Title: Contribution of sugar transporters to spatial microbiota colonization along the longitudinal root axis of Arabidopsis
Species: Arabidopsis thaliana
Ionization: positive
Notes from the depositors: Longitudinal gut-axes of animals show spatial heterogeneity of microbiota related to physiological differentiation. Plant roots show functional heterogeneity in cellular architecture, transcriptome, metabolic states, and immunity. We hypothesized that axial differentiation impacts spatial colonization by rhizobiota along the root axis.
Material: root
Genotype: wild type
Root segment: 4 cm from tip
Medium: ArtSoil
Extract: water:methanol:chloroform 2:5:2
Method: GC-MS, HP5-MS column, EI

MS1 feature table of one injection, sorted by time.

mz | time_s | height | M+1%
217.099 | 1258 | 1.7e4 | 21
361.160 | 1258 | 1.4e4 | 32
243.116 | 1258 | 2.3e3 | -
169.064 | 1258 | 3.1e3 | -
133.015 | 1258 | 4.2e3 | -
450.201 | 1259 | 2.2e3 | -
205.091 | 1259 | 3.6e3 | 23
277.125 | 1259 | 2.6e3 | 32
295.097 | 1260 | 3.0e3 | -
221.080 | 1260 | 6.1e3 | 23
327.026 | 1261 | 4.6e3 | -
327.019 | 1261 | 4.3e3 | -
267.000 | 1262 | 3.1e3 | -
265.014 | 1262 | 3.1e3 | -
324.982 | 1263 | 2.3e3 | -
324.978 | 1263 | 2.5e3 | -
217.099 | 1264 | 1.9e4 | 26
169.064 | 1264 | 4.1e3 | 21
271.112 | 1264 | 3.3e3 | -
243.116 | 1264 | 2.8e3 | -
117.033 | 1264 | 2.6e3 | -
361.160 | 1264 | 1.7e4 | 29
271.109 | 1264 | 3.2e3 | -
117.037 | 1264 | 2.6e3 | -
129.034 | 1264 | 2.6e3 | -
133.011 | 1265 | 4.6e3 | -
265.015 | 1265 | 2.5e3 | -
324.981 | 1267 | 2.5e3 | -
327.017 | 1268 | 4.7e3 | -
327.025 | 1270 | 4.6e3 | -
324.978 | 1271 | 2.2e3 | 32
127.021 | 1273 | 2.3e3 | -
327.016 | 1273 | 4.8e3 | -
218.098 | 1274 | 2.3e3 | -
192.991 | 1274 | 2.3e3 | -
327.024 | 1274 | 5.4e3 | -
331.056 | 1275 | 2.9e3 | -
217.091 | 1275 | 1.0e4 | -
327.017 | 1276 | 4.9e3 | -
66.020 | 1277 | 2.3e3 | -
